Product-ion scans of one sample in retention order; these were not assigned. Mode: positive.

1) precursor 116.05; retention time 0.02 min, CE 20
50-100%: m/z 54.006,55.942,63.955,70.940,76.028,76.983,85.882,98.070,107.896,116.052

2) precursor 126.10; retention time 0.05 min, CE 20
50-100%: m/z 84.959

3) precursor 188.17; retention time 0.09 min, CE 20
50-100%: m/z 170.118
15-50%: m/z 50.998,61.949,79.011,96.047,101.015,149.150,171.102,185.943,188.166

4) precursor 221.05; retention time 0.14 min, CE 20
50-100%: m/z 197.126,198.987
15-50%: m/z 53.942,70.921,82.068,105.983,154.123,175.055,179.013,192.224

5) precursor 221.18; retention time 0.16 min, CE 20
50-100%: m/z 197.129,198.981
15-50%: m/z 53.985,53.997,123.886,131.090,141.998,158.189,188.869,198.972

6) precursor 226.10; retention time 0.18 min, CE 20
50-100%: m/z 197.126,198.158,198.984,208.142,208.170
15-50%: m/z 50.020,54.001,65.016,80.037,122.942

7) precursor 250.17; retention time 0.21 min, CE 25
50-100%: m/z 197.129,198.984
15-50%: m/z 57.893,79.037,95.108,97.958,98.117,133.089,135.180,151.854

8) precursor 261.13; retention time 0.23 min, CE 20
50-100%: m/z 197.128,243.212
15-50%: m/z 62.034,82.063,98.891,116.954,198.984,202.173,235.074,239.117

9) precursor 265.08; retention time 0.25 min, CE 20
50-100%: m/z 222.961
0-15%: m/z 197.129

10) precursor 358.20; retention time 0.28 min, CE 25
50-100%: m/z 340.358
15-50%: m/z 197.128,198.988,283.757
0-15%: m/z 100.888,119.911,123.116,215.918,255.153,320.706

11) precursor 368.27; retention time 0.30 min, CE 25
50-100%: m/z 197.130,198.988,283.758
15-50%: m/z 90.858,153.081,210.246,226.022,257.215,299.091,308.218

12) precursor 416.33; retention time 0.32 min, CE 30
50-100%: m/z 197.126,198.985,283.757
15-50%: m/z 110.972,148.942,165.144,248.222,271.017,361.771,393.973

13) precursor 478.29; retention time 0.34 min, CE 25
50-100%: m/z 197.121,198.975,283.757
15-50%: m/z 126.081,156.945,214.273,220.929,363.331,382.876,408.415

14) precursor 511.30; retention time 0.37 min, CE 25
50-100%: m/z 197.123,198.983,283.757
15-50%: m/z 254.809,279.240,339.998,351.077,354.974,355.963,361.048

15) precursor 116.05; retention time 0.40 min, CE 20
50-100%: m/z 54.993,56.012,59.991,70.065,83.077,98.071,105.916

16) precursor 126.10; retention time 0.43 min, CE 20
50-100%: m/z 84.959
0-15%: m/z 108.044

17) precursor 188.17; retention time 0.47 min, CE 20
50-100%: m/z 170.118
15-50%: m/z 55.939,65.076,102.099,106.064,108.014,111.098,136.829,171.102,181.847

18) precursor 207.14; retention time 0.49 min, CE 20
50-100%: m/z 147.117,189.128
15-50%: m/z 71.086,108.040,110.880,112.042,161.133,179.107,197.124,198.986

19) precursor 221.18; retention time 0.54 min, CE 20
50-100%: m/z 104.107
0-15%: m/z 86.096

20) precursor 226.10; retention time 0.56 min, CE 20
50-100%: m/z 167.032
0-15%: m/z 197.132,209.129

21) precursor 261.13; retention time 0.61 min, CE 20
50-100%: m/z 261.132
0-15%: m/z 202.116,230.074

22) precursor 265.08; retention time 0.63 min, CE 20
50-100%: m/z 197.132,198.984
15-50%: m/z 74.063,112.895,115.134,116.986,178.933,208.822,247.189,258.036

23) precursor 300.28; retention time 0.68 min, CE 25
50-100%: m/z 197.128,198.993,283.758
15-50%: m/z 118.955,151.032,195.032,209.259,231.865,280.001,294.753

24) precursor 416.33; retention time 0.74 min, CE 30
50-100%: m/z 119.085,120.089
15-50%: m/z 133.065,134.068,197.124,198.987,248.101,283.757,295.117,296.122

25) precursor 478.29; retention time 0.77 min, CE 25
50-100%: m/z 372.348
15-50%: m/z 197.126,328.322,416.374
0-15%: m/z 198.984,200.202,295.068,433.177,442.730,468.395

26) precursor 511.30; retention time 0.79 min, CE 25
50-100%: m/z 197.126,198.984,283.757
15-50%: m/z 161.144,187.067,197.046,351.418,375.351,413.127,475.745

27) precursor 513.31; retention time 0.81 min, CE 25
50-100%: m/z 197.129,198.985,283.757
15-50%: m/z 232.249,332.656,342.125,348.082,449.079,478.268,508.970

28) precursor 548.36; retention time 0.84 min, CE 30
50-100%: m/z 197.127,198.984,283.757
15-50%: m/z 163.145,224.989,225.949,304.063,341.325,411.914,440.690

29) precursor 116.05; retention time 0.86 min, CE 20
50-100%: m/z 70.065
0-15%: m/z 88.021

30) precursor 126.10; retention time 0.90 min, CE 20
50-100%: m/z 108.011,126.103
15-50%: m/z 84.959,109.076

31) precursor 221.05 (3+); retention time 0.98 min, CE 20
50-100%: m/z 86.096,165.054,189.347,189.362,189.386,197.128,198.984
15-50%: m/z 66.707,86.280,203.179

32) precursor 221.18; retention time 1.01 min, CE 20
50-100%: m/z 165.055,197.127,198.988
15-50%: m/z 62.084,66.085,83.111,86.096,162.803,188.846,203.144

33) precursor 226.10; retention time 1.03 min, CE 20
50-100%: m/z 167.031,197.121,198.157,208.141,208.170
15-50%: m/z 90.050,198.987,209.129,210.181,222.945

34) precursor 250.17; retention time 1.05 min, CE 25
50-100%: m/z 197.123,198.987
15-50%: m/z 80.961,115.120,124.956,163.961,169.114,232.076,246.065,246.997

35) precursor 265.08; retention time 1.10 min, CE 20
50-100%: m/z 222.961
15-50%: m/z 197.127
0-15%: m/z 73.966,92.876,122.071,127.014,198.980,227.237,247.243,263.071

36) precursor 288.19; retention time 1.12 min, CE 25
50-100%: m/z 106.086,197.125,244.148,270.280,270.307
15-50%: m/z 72.925,181.893,198.985,229.143,283.758

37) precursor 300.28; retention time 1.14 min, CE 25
50-100%: m/z 282.280
0-15%: m/z 270.280,283.264

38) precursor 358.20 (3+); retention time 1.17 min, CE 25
50-100%: m/z 206.118
0-15%: m/z 197.127,327.161,340.359

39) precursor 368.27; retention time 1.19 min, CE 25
50-100%: m/z 309.279
15-50%: m/z 333.279,351.290
0-15%: m/z 96.899,197.128,198.982,283.758,312.327,350.227,350.305

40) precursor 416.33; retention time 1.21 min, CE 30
50-100%: m/z 197.124,198.985,283.757
15-50%: m/z 208.783,278.879,297.281,339.808,357.292,388.254,403.148

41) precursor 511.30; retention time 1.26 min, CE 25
50-100%: m/z 493.348
15-50%: m/z 184.073
0-15%: m/z 152.007,185.076,197.129,198.984,242.742,283.757,393.353,468.395

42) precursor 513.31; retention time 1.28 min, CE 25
50-100%: m/z 197.129,198.984
15-50%: m/z 158.994,204.066,242.762,283.759,293.741,319.842,352.407,496.390

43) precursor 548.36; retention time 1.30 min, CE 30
50-100%: m/z 530.360
15-50%: m/z 184.074,197.133,198.987,283.757,443.253,461.264
0-15%: m/z 197.053,261.242,308.847

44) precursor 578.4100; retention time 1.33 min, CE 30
50-100%: m/z 284.295
15-50%: m/z 197.132,198.985,278.930,283.758,390.277,413.341,442.744,560.467,561.346

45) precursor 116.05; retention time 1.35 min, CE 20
50-100%: m/z 70.065
0-15%: m/z 68.049,71.926

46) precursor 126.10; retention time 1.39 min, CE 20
50-100%: m/z 84.959
15-50%: m/z 108.011,109.076,126.102
0-15%: m/z 108.044

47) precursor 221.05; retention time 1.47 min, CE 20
50-100%: m/z 197.124,198.987
15-50%: m/z 56.039,67.947,72.023,95.072,119.116,139.824,180.809,197.205

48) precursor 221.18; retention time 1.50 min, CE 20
50-100%: m/z 197.122,198.980
15-50%: m/z 56.964,59.979,63.964,151.808,151.976,184.790,189.165,192.842

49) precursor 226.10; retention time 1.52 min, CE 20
50-100%: m/z 191.180,197.124,208.170,209.190
15-50%: m/z 67.898,88.008,116.992,198.158,198.989,208.141

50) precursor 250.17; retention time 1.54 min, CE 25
50-100%: m/z 197.120,198.987
15-50%: m/z 73.913,78.925,83.003,96.923,148.944,163.820,212.055,237.136

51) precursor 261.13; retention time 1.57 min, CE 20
50-100%: m/z 197.120,198.989,243.211,261.131
15-50%: m/z 84.042,167.144,180.014,184.153,201.081,234.736

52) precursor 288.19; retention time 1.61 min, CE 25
50-100%: m/z 197.124,198.986,283.758
15-50%: m/z 71.968,75.908,87.033,154.110,174.961,272.887,277.189

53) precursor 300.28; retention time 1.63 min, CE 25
50-100%: m/z 282.280
15-50%: m/z 197.126,198.983,283.757
0-15%: m/z 87.116,92.975,200.130,239.186,242.040,293.845

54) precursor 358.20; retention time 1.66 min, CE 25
50-100%: m/z 206.118
15-50%: m/z 320.257,340.358
0-15%: m/z 197.126,198.991,263.238,283.758,316.240,322.274,327.161

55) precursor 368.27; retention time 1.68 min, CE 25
50-100%: m/z 197.123,283.757
15-50%: m/z 93.051,99.033,175.110,193.192,198.989,280.971,322.233,353.194

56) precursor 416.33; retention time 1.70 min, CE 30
50-100%: m/z 197.127,198.985,283.758
15-50%: m/z 110.858,117.987,150.091,165.882,170.868,277.155,382.456

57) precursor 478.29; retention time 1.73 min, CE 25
50-100%: m/z 197.130,419.255
15-50%: m/z 130.920,170.865,194.987,198.987,283.757,289.746,290.998,363.022

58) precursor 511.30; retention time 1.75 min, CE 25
50-100%: m/z 197.127,198.983,283.757
15-50%: m/z 154.039,162.799,164.136,255.156,312.158,333.838,460.715

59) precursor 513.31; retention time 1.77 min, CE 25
50-100%: m/z 197.128,198.980,283.757
15-50%: m/z 153.030,253.782,261.822,330.163,332.832,361.263,483.286

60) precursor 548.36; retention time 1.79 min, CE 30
50-100%: m/z 197.124,198.985,256.263,283.758
15-50%: m/z 153.913,189.051,253.894,345.057,408.331,442.744

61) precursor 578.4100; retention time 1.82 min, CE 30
50-100%: m/z 197.124,283.757,561.345
15-50%: m/z 185.060,198.984,378.766,396.057,411.256,442.734,546.741

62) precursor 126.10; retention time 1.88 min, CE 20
50-100%: m/z 84.959
0-15%: m/z 108.011,108.044,109.076,126.102

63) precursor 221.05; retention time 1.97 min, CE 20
50-100%: m/z 197.127,198.958,198.987
15-50%: m/z 83.950,89.938,109.080,131.134,146.899,169.962,196.199

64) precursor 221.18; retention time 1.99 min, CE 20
50-100%: m/z 197.128,198.987,207.192
15-50%: m/z 74.964,119.032,128.157,154.963,161.210,195.814,199.818

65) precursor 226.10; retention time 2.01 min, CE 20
50-100%: m/z 197.125,208.142,208.171
15-50%: m/z 146.838,190.133,197.047,198.158,198.982,198.990,203.902

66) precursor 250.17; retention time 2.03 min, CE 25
50-100%: m/z 197.126,198.987
15-50%: m/z 77.960,89.032,147.054,168.793,172.180,213.061

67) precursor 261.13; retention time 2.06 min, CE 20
50-100%: m/z 197.128,243.211
15-50%: m/z 65.915,74.049,84.970,197.117,198.989,209.147,230.207,261.132

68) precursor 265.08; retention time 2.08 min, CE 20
50-100%: m/z 222.961
15-50%: m/z 247.242
0-15%: m/z 64.045,64.087,149.132,197.128,198.903,198.987,244.880,260.707

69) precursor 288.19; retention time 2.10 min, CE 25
50-100%: m/z 197.129,198.988
15-50%: m/z 83.926,125.129,159.972,186.235,198.978,206.799,283.757,284.189

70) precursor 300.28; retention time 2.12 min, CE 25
50-100%: m/z 197.132,198.986,282.279,283.176,283.757
15-50%: m/z 164.804,178.792,210.832,254.038,272.048

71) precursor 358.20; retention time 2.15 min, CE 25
50-100%: m/z 206.118,340.358
15-50%: m/z 197.131,198.988,283.757
0-15%: m/z 92.949,97.969,183.812,212.806,318.236

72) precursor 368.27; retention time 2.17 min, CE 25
50-100%: m/z 322.242
15-50%: m/z 197.130,198.981,283.757,340.252
0-15%: m/z 163.820,198.974,211.971,226.011,245.066

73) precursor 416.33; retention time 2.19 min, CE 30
50-100%: m/z 197.130,198.988,283.758
15-50%: m/z 129.010,131.064,137.000,155.063,158.835,276.311,308.140

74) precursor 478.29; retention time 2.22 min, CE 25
50-100%: m/z 419.256
15-50%: m/z 197.129,198.983,283.756
0-15%: m/z 132.128,290.999,319.081,395.208,442.724,458.714

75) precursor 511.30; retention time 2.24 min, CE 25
50-100%: m/z 197.132,198.983,283.758
15-50%: m/z 153.190,164.814,197.148,203.804,255.090,369.700,445.810

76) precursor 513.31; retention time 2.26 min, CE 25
50-100%: m/z 197.129,198.985,283.756
15-50%: m/z 159.026,179.089,213.231,276.210,281.099,299.737,315.099

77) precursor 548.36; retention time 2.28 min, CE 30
50-100%: m/z 197.127,198.984,283.758
15-50%: m/z 145.193,159.821,220.968,229.075,242.260,453.141,477.115

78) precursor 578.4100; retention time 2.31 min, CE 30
50-100%: m/z 560.407
15-50%: m/z 184.073,197.128,198.980,283.757,312.832,550.909,561.349
0-15%: m/z 372.892,446.433

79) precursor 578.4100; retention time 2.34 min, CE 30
50-100%: m/z 560.408
15-50%: m/z 184.074,197.123,283.757,561.345
0-15%: m/z 198.982,201.101,279.056,295.075,328.662

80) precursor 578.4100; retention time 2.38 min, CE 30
50-100%: m/z 560.408
15-50%: m/z 197.128,283.758,561.350
0-15%: m/z 184.074,190.896,198.981,216.219,442.729,545.674

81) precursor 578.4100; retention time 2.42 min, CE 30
50-100%: m/z 560.407
15-50%: m/z 184.073,197.126,198.981,283.758,561.347
0-15%: m/z 198.988,263.753,434.752,442.721

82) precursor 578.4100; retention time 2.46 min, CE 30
50-100%: m/z 560.407,561.348
15-50%: m/z 197.129,198.986,261.734,283.757,303.321,341.003
0-15%: m/z 287.978,536.301

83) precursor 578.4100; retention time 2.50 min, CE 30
50-100%: m/z 197.130,283.757,560.407,561.344
15-50%: m/z 198.981,251.967,335.407,351.030,404.806,459.110

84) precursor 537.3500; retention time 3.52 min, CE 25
50-100%: m/z 197.122,198.980,283.757
15-50%: m/z 155.113,172.160,193.123,357.927,385.278,420.154,442.788

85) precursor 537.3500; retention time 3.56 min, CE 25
50-100%: m/z 197.121,283.757
15-50%: m/z 198.981,200.159,202.941,371.894,386.793,442.728,470.268,534.485

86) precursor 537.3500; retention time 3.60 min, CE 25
50-100%: m/z 197.126,198.983,283.758
15-50%: m/z 187.916,224.079,241.798,256.894,351.070,351.867,442.740

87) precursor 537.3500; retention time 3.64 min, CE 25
50-100%: m/z 197.125,283.758
15-50%: m/z 173.048,189.037,198.980,222.178,250.041,285.755,355.918,485.455

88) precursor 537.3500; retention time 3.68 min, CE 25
50-100%: m/z 197.123,198.986,283.758
15-50%: m/z 139.105,276.996,281.992,335.144,390.265,403.351,428.350

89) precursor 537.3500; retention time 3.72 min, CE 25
50-100%: m/z 197.122,198.977,283.758
15-50%: m/z 204.165,209.862,232.751,251.002,415.204,452.843,480.451

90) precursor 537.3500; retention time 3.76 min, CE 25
50-100%: m/z 197.125,283.757
15-50%: m/z 158.965,198.978,265.320,273.039,487.048,524.963

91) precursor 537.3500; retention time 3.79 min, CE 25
50-100%: m/z 197.128,198.978,256.264,283.758
15-50%: m/z 150.045,174.090,284.768,365.898,488.312,531.833

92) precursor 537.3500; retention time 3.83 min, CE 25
50-100%: m/z 197.128,256.264,257.268,283.757
15-50%: m/z 158.109,198.975,270.984,283.951,308.267,533.636

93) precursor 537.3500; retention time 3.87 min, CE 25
50-100%: m/z 256.264,257.267,283.758
15-50%: m/z 197.130,198.975,198.988,307.263,308.266,442.762,493.769

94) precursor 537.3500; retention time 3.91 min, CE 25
50-100%: m/z 256.264,257.267
15-50%: m/z 197.128,198.981,283.757,307.264,308.266
0-15%: m/z 315.062,442.746,533.903

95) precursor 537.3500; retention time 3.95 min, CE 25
50-100%: m/z 256.264,257.268
15-50%: m/z 149.836,197.128,198.980,222.928,246.302,283.758,307.265,308.268

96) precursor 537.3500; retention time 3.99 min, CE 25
50-100%: m/z 197.127,256.264,257.267
15-50%: m/z 165.917,192.097,197.046,198.983,283.758,307.264,308.268

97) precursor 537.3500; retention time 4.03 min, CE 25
50-100%: m/z 256.264,257.267
15-50%: m/z 197.128,198.982,283.757,307.265,331.750,380.879,419.812,499.826

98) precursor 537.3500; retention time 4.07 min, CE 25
50-100%: m/z 197.128,256.264,257.267,283.757
15-50%: m/z 139.066,198.981,247.915,307.265,308.268
0-15%: m/z 502.562

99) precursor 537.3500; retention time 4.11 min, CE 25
50-100%: m/z 197.127,256.264,257.268,283.757,308.267
15-50%: m/z 198.982,246.761,307.264,442.770,528.222

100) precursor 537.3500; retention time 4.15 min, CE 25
50-100%: m/z 197.129,256.264,257.267,308.267
15-50%: m/z 198.984,262.871,283.757,307.263,379.960,442.758

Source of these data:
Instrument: Thermo LTQ XL
Run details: run type: pooled QC; method: reversed phase C18 UPLC, LTQ XL; material: Lung; chromatography: Reversed phase; ACQUITY UPLC BEH C18 (50 x 2.1mm,1.7um)
Title: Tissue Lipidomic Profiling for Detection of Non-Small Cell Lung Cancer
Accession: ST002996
